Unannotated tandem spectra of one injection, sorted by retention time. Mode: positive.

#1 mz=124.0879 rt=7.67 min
123.0927	21
123.1974	15
124.0322	18
124.0876	100
124.4984	21

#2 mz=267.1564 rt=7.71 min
208.1657	18
231.0775	26
249.1483	19
252.1276	30
267.1548	100

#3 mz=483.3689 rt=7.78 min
83.0516	27
97.0638	22
101.0555	30
109.1095	28
171.1112	27
227.0964	24
227.1305	25
313.2561	23
481.3548	27
483.3696	100

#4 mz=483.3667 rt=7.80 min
107.0909	13
125.0984	12
143.0883	12
143.1050	9
153.0884	9
189.1114	14
227.1235	14
240.2360	9
473.3045	13
483.3688	100

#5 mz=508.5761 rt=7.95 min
95.0764	28
193.1161	21
203.1734	14
203.8438	16
222.0877	14
259.1994	13
293.1385	21
373.2030	16
506.3359	11
508.5777	100

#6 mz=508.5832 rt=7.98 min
201.1603	20
203.1792	20
210.0808	22
254.2856	17
270.3186	16
278.1223	16
380.1758	17
421.2917	16
451.3234	20
508.5780	100

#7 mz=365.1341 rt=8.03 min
173.1515	18
280.1291	7
281.0531	16
323.1560	27
335.1143	24
347.0783	12
348.3037	25
365.1351	100

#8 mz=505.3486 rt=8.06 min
122.1056	36
245.1223	20
256.1532	19
433.3453	21
457.7617	20
467.0587	34
468.2128	25
485.3799	22
503.3073	20
505.3487	100

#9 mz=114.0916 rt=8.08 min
114.0929	100

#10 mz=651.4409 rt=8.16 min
182.0683	25
228.1296	23
337.1044	29
338.1689	28
374.2202	25
486.3242	30
486.4033	27
613.4646	24
649.5078	28
651.4501	100

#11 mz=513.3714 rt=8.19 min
82.0382	26
115.1127	100
116.1166	27
117.0917	68
173.1541	95
175.1357	68
176.1401	29
233.1737	38
251.1832	31
445.3041	36

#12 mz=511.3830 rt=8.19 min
115.1117	30
117.0920	41
135.1031	26
173.1541	100
175.1347	26
231.1898	25
233.1786	24
291.2242	25
508.5747	46
509.5797	52

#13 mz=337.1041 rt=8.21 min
163.1223	10
280.1845	9
333.2416	6
335.1849	9
337.1049	100

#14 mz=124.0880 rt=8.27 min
123.0910	15
123.9630	20
124.0628	31
124.0869	100
124.1205	12

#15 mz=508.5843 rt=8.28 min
95.0607	85
97.0711	100
268.1529	59
306.9038	62
319.9586	87
414.7802	51
415.3766	51
444.0764	69
484.8786	54
506.5861	51

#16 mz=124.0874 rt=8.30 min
122.7467	19
123.0945	18
124.0542	18
124.0868	100

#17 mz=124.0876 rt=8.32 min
84.0561	12
124.0871	100

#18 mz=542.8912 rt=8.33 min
101.0952	24
115.1108	100
117.0921	33
159.1413	21
173.1258	21
173.1531	74
174.1479	23
233.1767	52
251.1878	24
428.3186	22

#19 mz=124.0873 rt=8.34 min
105.9601	7
124.0870	100

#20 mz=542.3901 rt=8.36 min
101.0949	26
115.1122	95
117.0932	63
173.1563	100
174.1601	29
175.1311	33
231.1998	28
233.1439	23
291.2192	36
371.2386	29

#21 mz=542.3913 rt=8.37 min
81.0338	15
115.1133	69
117.0920	52
173.1546	100
174.1591	21
175.1333	30
176.1379	15
233.1749	28
429.2831	17
487.3335	15

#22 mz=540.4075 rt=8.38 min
99.0800	20
101.0994	23
115.1130	91
117.0910	58
173.1543	100
175.1333	54
233.1713	32
249.2121	18
291.2148	24
371.2321	16

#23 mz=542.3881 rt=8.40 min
115.1130	49
117.0920	45
173.1536	100
174.1592	39
175.1382	29
185.1363	30
191.1633	37
233.1732	39
234.1727	25
485.3452	36

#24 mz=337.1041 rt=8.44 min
121.1043	100
133.0990	78
144.9184	69
152.1063	86
170.1561	61
217.0450	89
300.1911	89
322.3186	56
335.1104	86
335.2124	75

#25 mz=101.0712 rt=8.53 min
82.9380	23
101.0708	100

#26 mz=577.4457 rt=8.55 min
99.0811	21
115.1116	85
117.0907	30
173.1548	100
174.1588	17
214.1527	18
231.1970	31
232.2060	17
389.2394	16
571.9098	17

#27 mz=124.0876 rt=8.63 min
107.0636	8
124.0871	100

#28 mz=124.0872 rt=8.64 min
123.0891	14
123.9656	5
124.0378	7
124.0873	100
124.1409	8

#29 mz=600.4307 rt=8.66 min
115.1130	44
117.0917	40
118.0945	14
173.1550	100
175.1349	45
176.1367	23
214.1491	15
231.1952	31
233.1727	34
407.3005	14

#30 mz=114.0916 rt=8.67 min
96.0811	27
114.0932	100

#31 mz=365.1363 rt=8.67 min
116.9933	21
145.0838	30
175.9745	35
243.2241	19
255.2520	25
275.2439	16
323.9652	21
346.2177	30
363.1692	28
365.1371	100

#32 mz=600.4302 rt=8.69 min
115.1112	54
117.0922	61
173.1532	100
174.1548	24
175.1323	25
191.1647	16
231.1951	26
233.1754	35
243.1756	16
289.2448	14

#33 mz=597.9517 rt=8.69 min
81.0319	20
115.1126	90
117.0917	78
173.1542	100
174.1567	19
175.1319	48
231.1957	38
233.1749	59
291.2173	20
365.2878	18

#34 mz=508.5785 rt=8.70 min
205.1170	9
223.0892	8
235.1396	7
305.1557	6
353.1928	8
363.2373	4
409.2112	9
505.2346	4
506.3947	9
508.5788	100

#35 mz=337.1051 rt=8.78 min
83.0224	15
99.0811	16
194.8833	16
263.0099	12
267.1210	13
268.1668	10
302.2823	13
319.2797	15
335.1833	17
337.1038	100

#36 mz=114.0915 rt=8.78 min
114.0918	100
114.1312	11
114.4527	12

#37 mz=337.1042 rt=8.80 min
98.0530	19
117.0947	25
128.1106	24
149.8698	5
210.0551	30
277.1604	13
303.2977	18
318.2096	12
335.1799	27
337.1061	100

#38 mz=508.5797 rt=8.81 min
161.1072	11
211.1388	12
256.3070	17
265.1004	11
268.3039	12
336.8042	12
439.2191	12
505.2710	12
506.3884	17
508.5826	100

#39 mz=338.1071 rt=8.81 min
100.0747	52
175.0644	57
204.1742	15
240.1407	55
319.2157	85
319.2869	42
336.2599	55
338.1023	100

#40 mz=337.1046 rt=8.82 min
190.9059	14
191.1398	11
256.2711	13
259.9857	12
279.1162	11
282.1722	9
297.0489	12
314.9811	8
335.1575	8
337.1060	100

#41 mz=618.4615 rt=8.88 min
101.0922	30
115.0744	41
115.1121	55
117.0913	100
173.1550	93
175.1343	96
185.9449	26
233.1137	35
291.2093	27
333.1669	57

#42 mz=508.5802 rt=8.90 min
210.0865	10
256.2628	20
256.2996	11
325.1991	11
337.8058	9
394.2354	9
419.7316	9
506.5467	9
506.5780	11
508.5806	100

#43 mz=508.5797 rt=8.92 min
120.9835	6
256.2642	10
260.7532	9
267.1333	6
267.1593	6
285.8634	8
316.7963	7
349.1951	8
505.3858	7
508.5794	100

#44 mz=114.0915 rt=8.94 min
114.0543	14
114.0919	100

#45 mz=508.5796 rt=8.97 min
101.0971	14
270.3264	14
274.8010	11
285.8738	11
286.8444	12
329.1506	10
338.1096	15
365.7349	14
506.3897	11
508.5787	100

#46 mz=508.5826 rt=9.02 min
230.1403	14
256.3022	23
267.1602	11
270.8937	12
284.3257	19
294.9354	16
379.8115	10
487.7130	11
491.7322	8
508.5815	100

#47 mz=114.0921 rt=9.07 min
97.3090	3
114.0922	100

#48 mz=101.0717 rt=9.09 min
101.0715	100

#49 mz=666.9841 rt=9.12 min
99.0453	46
115.1106	100
139.0690	41
173.1513	82
231.1940	52
250.1677	43
284.8043	41
397.3734	41
496.8452	44
666.9808	97

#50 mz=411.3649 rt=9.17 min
155.1077	81
190.0651	89
264.0315	81
279.1898	75
321.8255	58
351.1750	42
365.8042	100
369.2593	44
411.3670	50

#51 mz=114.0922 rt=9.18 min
113.0720	23
113.9526	26
114.0915	100
114.1163	29

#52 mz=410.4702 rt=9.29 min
175.9722	21
187.0464	21
193.1445	18
257.0502	22
275.0132	19
309.7132	26
336.0230	21
355.0937	18
377.2896	18
410.4708	100

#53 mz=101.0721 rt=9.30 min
101.0716	100

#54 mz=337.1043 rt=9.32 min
148.0738	11
191.9066	8
235.1311	10
295.2711	11
297.9703	8
333.9382	15
335.2132	11
337.1038	100

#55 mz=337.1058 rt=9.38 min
121.1045	26
137.0547	7
151.0524	18
190.9422	12
301.1724	13
318.1994	7
335.1860	17
337.1051	100

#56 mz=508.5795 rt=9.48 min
139.9419	19
175.1304	18
254.2892	24
255.2556	18
265.1946	24
287.1737	29
374.8871	19
381.7975	23
465.7691	18
508.5832	100

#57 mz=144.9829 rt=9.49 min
103.9588	25
121.9655	100
121.9958	22
123.9623	29
127.0737	16
144.9805	73

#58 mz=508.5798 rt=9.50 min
173.1542	12
210.9018	13
268.3008	12
285.9016	17
339.1534	15
383.2894	15
465.3824	17
469.3702	12
481.9339	12
508.5807	100

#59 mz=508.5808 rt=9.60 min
81.0349	17
166.9094	16
173.1544	15
174.1542	17
190.9120	24
231.2053	15
272.1411	17
283.1909	16
469.3983	28
508.5775	100

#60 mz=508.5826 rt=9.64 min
81.0314	16
225.0932	11
284.3383	14
287.1762	24
408.8000	12
461.0455	19
489.7302	16
489.7963	12
490.8194	13
508.5817	100

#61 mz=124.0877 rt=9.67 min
123.0934	11
123.1181	9
123.9482	7
123.9637	4
124.0385	5
124.0860	100
124.1062	7

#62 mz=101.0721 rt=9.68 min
100.5117	23
101.0723	100

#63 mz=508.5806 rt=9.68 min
85.1003	17
142.9381	12
180.8909	15
212.8180	12
255.2877	15
258.2107	16
270.3143	16
282.2819	21
493.5453	12
508.5819	100

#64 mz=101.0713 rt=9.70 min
101.0714	100

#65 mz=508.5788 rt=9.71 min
85.1077	14
187.0302	10
220.0012	10
226.2180	10
264.1356	12
285.3298	10
310.3130	11
318.7824	14
469.3870	11
508.5810	100

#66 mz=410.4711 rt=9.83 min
87.0421	19
173.1544	16
231.1993	23
233.0227	24
242.1296	7
243.9458	20
261.0762	19
293.2113	22
343.0356	13
410.4698	100

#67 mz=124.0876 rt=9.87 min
123.0919	9
123.9628	6
124.0378	17
124.0568	6
124.0881	100

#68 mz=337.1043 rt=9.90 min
162.9046	12
189.1194	21
233.1534	6
277.1377	13
335.1841	16
335.2679	12
337.1073	100

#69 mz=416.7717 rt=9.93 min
80.9494	100
90.9648	20
101.0727	22
190.9010	57
192.8983	23
211.2116	27
336.2130	23
353.2500	26
415.2200	23
415.2690	38

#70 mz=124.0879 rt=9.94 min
123.0926	26
123.9640	13
124.0402	11
124.0880	100
124.1167	11

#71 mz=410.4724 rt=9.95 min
115.1143	14
166.0973	21
173.1544	25
175.1517	15
191.1680	22
206.8868	18
221.8719	16
341.7753	16
364.8875	19
410.4766	100

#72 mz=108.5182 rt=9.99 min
79.0147	18
88.0025	20
89.0057	20
89.9476	11
89.9627	10
98.0148	100
98.9603	15
99.9474	11
100.0162	22
100.9573	13

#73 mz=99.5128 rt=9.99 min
74.9358	91
78.0001	49
79.0005	45
79.0182	55
88.0092	38
88.0239	51
89.0029	47
97.0108	100
97.0323	37
98.0102	51

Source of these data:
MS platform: maXis
Method: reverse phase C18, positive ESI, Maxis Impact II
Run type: blank
Title: Lululemon clothes study
